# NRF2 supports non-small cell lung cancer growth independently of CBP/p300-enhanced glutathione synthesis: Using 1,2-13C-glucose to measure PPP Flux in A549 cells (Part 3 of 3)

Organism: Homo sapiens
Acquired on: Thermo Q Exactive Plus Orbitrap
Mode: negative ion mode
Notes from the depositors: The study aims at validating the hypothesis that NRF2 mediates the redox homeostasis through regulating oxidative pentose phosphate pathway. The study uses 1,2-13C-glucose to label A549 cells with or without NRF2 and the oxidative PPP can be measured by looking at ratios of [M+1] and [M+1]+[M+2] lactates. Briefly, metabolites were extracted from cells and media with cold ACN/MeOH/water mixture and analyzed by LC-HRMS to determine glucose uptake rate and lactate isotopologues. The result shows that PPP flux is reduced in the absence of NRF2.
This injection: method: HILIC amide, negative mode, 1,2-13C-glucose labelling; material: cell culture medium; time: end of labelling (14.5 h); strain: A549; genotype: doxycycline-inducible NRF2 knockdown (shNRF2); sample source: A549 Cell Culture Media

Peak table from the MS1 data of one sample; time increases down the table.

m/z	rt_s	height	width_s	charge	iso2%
178.843	83	2.1e5	4	-	-
116.933	83	1.3e5	3	-	-
60.019	83	1.3e5	3	-	-
248.846	84	2.9e5	3	-	-
213.825	84	1.4e5	6	-	-
163.896	84	1.4e5	4	-	-
109.040	84	1.6e6	1	-	-
91.029	84	1.5e6	2	1	-
132.056	84	1.3e6	1	-	-
145.051	84	1.3e6	1	1	-
107.035	84	1.2e6	1	-	-
130.040	84	1.1e6	1	-	-
107.043	84	1.1e6	1	-	-
120.056	84	8.2e5	1	-	-
124.051	84	7.6e5	2	1	-
157.051	84	7.1e5	1	-	-
171.067	84	6.9e5	1	-	-
105.045	84	6.5e5	1	-	-
131.035	84	6.4e5	1	-	-
159.067	84	6.1e5	1	-	-
118.040	84	6.1e5	1	-	-
133.051	84	5.7e5	1	-	-
186.078	84	5.5e5	1	-	-
92.024	84	5.4e5	1	-	-
163.062	84	4.6e5	1	-	-
147.067	84	4.3e5	1	-	-
116.024	84	4.3e5	1	-	-
121.051	84	3.8e5	1	-	-
148.051	84	3.8e5	1	-	-
144.056	84	3.3e5	1	-	-
122.035	84	3.2e5	1	-	-
172.062	84	3.1e5	1	-	-
136.051	84	3.0e5	2	-	-
198.078	84	3.0e5	1	-	-
134.035	84	3.0e5	1	-	-
110.035	84	2.8e5	3	-	-
150.066	84	2.7e5	1	-	-
96.055	84	2.6e5	1	-	-
146.071	84	2.4e5	1	-	-
436.796	84	2.4e5	7	-	-
173.082	84	2.3e5	1	-	-
149.046	84	2.3e5	1	-	-
225.089	84	2.2e5	1	-	-
95.024	84	2.2e5	4	-	-
138.066	84	2.1e5	1	-	-
162.066	84	2.1e5	1	-	-
184.062	84	2.1e5	1	-	-
134.071	84	2.0e5	1	-	-
108.055	84	2.0e5	1	-	-
175.062	84	1.9e5	1	-	-
213.089	84	1.9e5	1	-	-
183.067	84	1.9e5	1	-	-
161.082	84	1.9e5	1	-	-
60.016	84	1.8e5	3	-	-
200.094	84	1.8e5	1	-	-
210.078	84	1.7e5	1	-	-
89.013	84	1.7e5	1	-	-
90.009	84	1.7e5	1	-	-
106.075	84	1.6e5	1	-	-
107.024	84	1.6e5	3	-	-
142.040	84	1.6e5	1	-	-
185.082	84	1.6e5	1	-	-
156.056	84	1.6e5	1	-	-
177.077	84	1.6e5	1	-	-
107.037	84	1.5e5	1	-	-
189.077	84	1.5e5	1	-	-
202.073	84	1.4e5	1	-	-
216.089	84	1.4e5	1	-	-
212.094	84	1.3e5	1	-	-
188.093	84	1.3e5	1	-	-
160.051	84	1.3e5	1	-	-
121.040	84	1.3e5	1	-	-
438.795	84	1.3e5	6	-	-
169.051	84	1.2e5	2	-	-
227.105	84	1.2e5	2	-	-
106.043	84	1.2e5	3	-	-
115.029	84	1.2e5	2	-	-
237.089	84	1.2e5	1	-	-
228.089	84	1.2e5	1	-	-
104.024	84	1.1e5	2	-	-
133.040	84	1.1e5	1	-	-
119.024	84	1.1e5	1	-	-
160.062	84	1.1e5	2	-	-
161.046	84	1.1e5	1	-	-
135.066	84	1.1e5	1	-	-
83.024	84	1.5e6	1	1	-
97.039	84	2.4e5	2	-	-
82.040	84	1.4e5	5	-	-
127.000	86	6.9e5	7	-	-
117.928	86	1.1e6	7	-	-
248.847	86	3.5e5	3	-	-
434.797	86	1.3e5	6	-	-
116.931	86	1.2e5	3	-	-
337.906	86	4.2e5	16	-	-
145.051	86	3.9e5	2	-	-
121.028	87	6.9e5	12	-	-
118.926	87	3.1e5	16	-	-
179.037	87	5.6e5	1	-	-
107.043	87	2.4e5	1	-	-
116.932	89	1.4e5	1	-	-
100.003	89	1.3e5	11	-	-
169.877	89	1.2e5	4	-	-
249.100	89	3.8e5	5	-	-
72.992	90	2.0e5	11	-	-
127.000	90	7.4e5	12	1	-
248.990	90	2.1e5	29	-	-
83.024	90	9.6e5	3	-	-
163.062	90	2.1e5	3	-	-
97.040	90	2.0e5	3	-	-
122.035	90	1.7e5	2	-	-
99.925	90	1.5e5	6	-	-
138.066	90	1.4e5	2	-	-
134.071	90	1.3e5	3	-	-
107.035	91	6.5e5	2	-	-
132.056	91	5.1e5	2	1	-
145.051	91	4.3e5	2	1	-
130.040	91	2.8e5	2	-	-
133.051	91	2.6e5	2	-	-
131.035	91	2.3e5	2	-	-
105.045	91	2.2e5	2	-	-
171.067	91	2.1e5	2	-	-
118.040	91	2.1e5	2	-	-
157.051	91	2.1e5	2	-	-
186.078	91	2.0e5	2	-	-
159.067	91	1.8e5	2	-	-
148.051	91	1.8e5	2	-	-
147.067	91	1.6e5	2	-	-
150.066	91	1.5e5	2	-	-
144.056	91	1.1e5	3	-	-
96.055	91	1.1e5	2	-	-
117.928	91	1.3e6	12	-	-
172.957	91	8.2e5	53	-	-
248.846	91	3.9e5	3	-	-
168.998	91	3.1e5	7	-	-
155.070	91	2.1e5	11	-	-
154.946	91	1.6e5	18	-	-
175.062	91	1.1e5	2	-	-
116.933	92	1.7e5	8	-	-
249.100	93	3.4e5	3	-	-
91.029	93	6.9e5	4	-	-
120.056	93	3.1e5	4	-	-
130.040	93	2.7e5	1	-	-
92.024	93	2.6e5	4	-	-
131.035	93	2.1e5	1	-	-
159.067	93	1.7e5	3	-	-
186.078	93	1.6e5	1	-	-
122.035	93	1.4e5	4	-	-
134.035	93	1.3e5	4	-	-
109.040	93	8.9e5	3	-	-
145.051	93	3.8e5	4	-	-
157.051	93	2.1e5	1	-	-
116.933	93	1.8e5	1	-	-
248.846	95	3.4e5	4	-	-
313.931	95	2.2e5	39	-	-
116.933	95	1.5e5	3	-	-
248.963	95	4.6e5	12	-	-
165.018	96	6.3e5	33	-	-
136.051	96	1.6e5	4	-	-
235.953	96	6.2e5	40	-	-
249.101	96	3.9e5	3	-	-
75.007	96	1.1e5	7	-	-
121.051	96	2.3e5	4	-	-
96.055	96	1.4e5	1	-	-
124.051	98	5.6e5	3	1	-
136.051	98	2.1e5	2	-	-
96.055	98	1.4e5	2	-	-
91.029	98	7.8e5	4	-	-
248.846	98	3.2e5	5	-	-
89.014	98	1.6e5	1	-	-
145.051	98	5.9e5	1	-	-
130.040	98	4.8e5	1	-	-
120.056	98	4.0e5	2	-	-
131.035	98	3.3e5	1	-	-
118.040	98	3.2e5	2	-	-
157.051	98	3.1e5	2	-	-
116.024	98	2.9e5	1	-	-
121.051	98	2.4e5	3	-	-
122.035	98	1.3e5	3	-	-
144.056	98	1.3e5	5	-	-
209.045	98	1.3e5	7	-	-
175.062	98	1.0e5	2	-	-
142.040	98	1.0e5	1	-	-
116.933	100	1.4e5	6	-	-
89.014	100	6.1e5	2	-	-
88.011	101	1.8e5	14	-	-
87.008	101	9.4e5	4	-	-
132.056	101	6.3e5	1	-	-
145.051	101	5.7e5	1	-	-
130.040	101	3.8e5	1	-	-
249.100	101	3.4e5	3	-	-
131.035	101	3.2e5	1	-	-
171.067	101	2.9e5	1	-	-
163.062	101	2.7e5	3	-	-
105.045	101	2.4e5	1	-	-
147.067	101	2.2e5	1	-	-
148.051	101	1.9e5	1	-	-
179.046	101	1.8e5	16	-	-
134.035	101	1.7e5	1	-	-
150.066	101	1.6e5	1	-	-
198.078	101	1.5e5	2	-	-
173.082	101	1.5e5	1	-	-
134.071	101	1.4e5	2	-	-
213.089	101	1.2e5	4	-	-
225.089	101	1.2e5	3	-	-
162.066	101	1.0e5	6	-	-
91.029	103	8.1e5	5	-	-
107.035	103	8.0e5	1	-	-
145.051	103	6.1e5	2	-	-
107.043	103	5.3e5	1	-	-
130.040	103	4.3e5	1	-	-
131.035	103	3.1e5	1	-	-
133.051	103	3.1e5	1	-	-
157.051	103	3.0e5	1	-	-
159.066	103	2.7e5	1	-	-
186.078	103	2.1e5	2	-	-
248.848	103	3.5e5	4	-	-
99.925	103	1.5e5	12	-	-
71.013	103	1.2e5	17	-	-
119.016	103	8.9e5	18	-	-
101.023	103	4.4e5	5	1	-
134.046	103	4.0e5	24	1	-
114.027	103	3.7e5	16	-	-
339.904	103	2.0e5	26	-	-
215.023	103	2.0e5	14	-	-
150.048	103	1.0e5	15	-	-
132.037	103	1.8e5	16	-	-
116.933	103	1.5e5	6	-	-
192.066	104	3.9e5	7	-	-
117.928	104	1.1e6	8	-	-
135.970	104	6.4e5	8	-	-
169.877	104	1.4e5	17	-	-
278.001	104	1.3e5	30	-	-
279.160	105	1.6e5	6	-	-
90.018	105	1.3e6	2	-	-
107.035	106	6.5e5	3	-	-
132.056	106	4.7e5	3	-	-
124.050	106	4.4e5	4	-	-
120.056	106	3.9e5	1	-	-
130.040	106	3.6e5	1	-	-
133.051	106	3.0e5	1	-	-
131.035	106	2.8e5	1	-	-
118.040	106	2.7e5	2	-	-
121.051	106	2.4e5	2	-	-
186.078	106	2.2e5	1	-	-
136.051	106	2.1e5	1	-	-
147.067	106	1.9e5	2	-	-
122.035	106	1.8e5	2	-	-
134.035	106	1.5e5	2	-	-
144.056	106	1.4e5	3	-	-
146.071	106	1.3e5	2	-	-
198.078	106	1.3e5	1	-	-
150.066	106	1.2e5	4	-	-
173.082	106	1.2e5	1	-	-
138.066	106	1.2e5	3	-	-
94.979	106	7.5e5	7	-	-
249.101	107	3.7e5	5	-	-
83.024	107	6.4e5	2	-	-
68.013	107	1.8e5	3	-	-
97.039	107	1.2e5	4	-	-
119.016	107	7.0e5	2	-	-
117.928	107	1.1e6	2	-	-
119.016	108	8.4e5	4	-	-
325.184	108	1.5e5	33	-	-
248.846	109	3.3e5	3	-	-
116.933	109	1.5e5	5	-	-
89.023	110	1.8e5	16	-	-
118.926	110	3.0e5	25	-	-
119.016	111	8.4e5	3	-	-
117.928	111	1.2e6	3	-	-
127.000	111	7.2e5	2	-	-
249.100	111	3.6e5	5	-	-
232.925	112	3.1e5	48	-	-
196.994	112	2.1e5	49	-	-
117.928	112	1.1e6	1	-	-
91.029	112	5.7e5	6	-	-
109.040	112	4.7e5	1	-	-
107.035	112	2.6e5	1	-	-
145.051	112	2.1e5	1	-	-
132.056	112	1.8e5	1	-	-
120.056	112	1.2e5	5	-	-
133.051	112	1.2e5	1	-	-
127.000	112	7.6e5	3	-	-
248.846	112	3.7e5	5	-	-
248.952	112	1.1e5	4	-	-
256.961	113	1.5e5	19	-	-
238.135	113	2.0e5	8	1	-
232.979	113	1.2e5	19	-	-
119.016	113	8.1e5	1	-	-
248.956	113	2.3e5	43	-	-
142.974	113	1.2e5	20	-	-
99.925	114	1.5e5	7	-	-
179.037	114	7.6e5	38	-	-
156.990	114	6.6e5	63	-	-
114.933	114	6.5e5	11	-	-
135.970	114	6.4e5	11	-	-
249.970	114	5.2e5	67	-	-
249.100	114	3.8e5	3	-	-
178.050	114	1.1e5	6	-	-
383.881	114	3.8e5	26	-	-
169.877	114	1.6e5	17	-	-
119.016	114	8.9e5	3	-	-
118.926	114	3.7e5	12	-	-
117.928	115	1.5e6	11	-	-
124.050	115	1.8e5	2	-	-
272.883	115	6.3e5	26	-	-
127.000	115	6.2e5	2	-	-
273.883	115	1.3e5	14	-	-
161.913	115	2.4e5	22	-	-
99.924	115	1.6e5	2	-	-
158.938	116	1.4e6	26	-	-
248.846	116	3.7e5	3	-	-
100.932	116	2.3e5	21	-	-
135.894	116	1.8e5	6	-	-
121.028	116	1.1e6	6	1	-
91.029	116	5.0e5	3	-	-
166.022	116	4.4e5	5	-	-
118.932	116	1.2e5	36	-	-
98.024	117	6.9e5	6	-	-
107.035	117	2.5e5	1	-	-
125.042	117	1.0e5	41	-	-
249.100	118	3.6e5	3	-	-
98.023	118	7.1e5	1	-	-
392.847	119	1.5e5	17	-	-
381.882	119	4.2e5	38	-	-
248.846	119	3.4e5	3	-	-
107.035	119	3.2e5	2	-	-
124.050	119	2.1e5	2	-	-
132.056	119	1.8e5	2	-	-
120.056	119	1.7e5	2	-	-
186.078	119	1.4e5	1	-	-
105.045	119	1.3e5	2	-	-
118.040	119	1.3e5	2	-	-
560.876	119	1.2e5	3	-	-
157.051	119	1.1e5	2	-	-
130.991	119	4.2e5	26	-	-
119.016	119	9.6e5	8	-	-
248.990	119	1.8e5	15	-	-
314.930	120	1.1e5	36	-	-
249.100	120	3.3e5	3	-	-
117.055	120	1.8e5	7	-	-
292.946	120	1.1e5	21	-	-
109.040	121	6.9e5	1	-	-
107.035	121	6.2e5	1	-	-
91.029	121	5.7e5	3	1	-
145.051	121	4.5e5	2	-	-
132.056	121	3.9e5	1	-	-
130.040	121	3.4e5	1	-	-
124.051	121	3.2e5	1	-	-
133.051	121	3.1e5	2	-	-
120.056	121	3.1e5	1	-	-
118.040	121	2.6e5	1	-	-
157.051	121	2.3e5	2	-	-
159.066	121	2.3e5	1	-	-
171.066	121	2.2e5	2	-	-
131.035	121	2.1e5	1	-	-
105.045	121	2.0e5	2	-	-
121.051	121	1.7e5	1	-	-
186.078	121	1.7e5	2	-	-
163.062	121	1.7e5	3	-	-
148.051	121	1.6e5	3	-	-
147.067	121	1.4e5	2	-	-
96.055	121	1.2e5	1	-	-
172.062	121	1.1e5	2	-	-
127.000	121	7.8e5	6	1	-
390.848	121	1.3e5	3	-	-
98.024	121	8.1e5	5	1	-
123.901	121	1.2e5	26	-	-
132.922	122	2.2e5	39	-	-
124.000	122	1.3e5	44	-	-
127.000	123	6.4e5	3	-	-
286.912	123	1.7e5	1	-	-
248.846	123	3.1e5	5	-	-
137.891	124	4.7e5	1	-	-
167.877	124	2.0e5	17	-	-
216.853	124	1.5e5	3	-	-
236.953	124	7.2e5	3	-	-
91.029	124	5.3e5	1	-	-
255.822	124	3.3e5	2	-	-
257.819	124	2.9e5	2	-	-
213.879	124	1.8e5	2	-	-
195.905	124	9.5e5	2	1	-
92.927	124	8.3e5	1	-	-
94.924	124	5.1e5	1	-	-
116.933	124	1.5e5	5	-	-
266.115	124	7.3e5	2	1	-
109.040	124	6.8e5	1	-	-
209.949	124	5.6e5	2	1	19
107.035	124	5.4e5	1	-	-
130.956	124	5.4e5	2	-	-
83.024	124	4.7e5	2	-	-
132.056	124	4.3e5	1	-	-
145.051	124	3.8e5	1	-	-
231.028	124	3.7e5	3	-	-
249.100	124	3.6e5	3	-	-
130.040	124	3.5e5	2	-	-
124.051	124	3.0e5	1	-	-
310.036	124	2.9e5	3	1	-
213.017	124	2.7e5	5	-	-
131.035	124	2.7e5	1	-	-
120.056	124	2.6e5	2	-	-
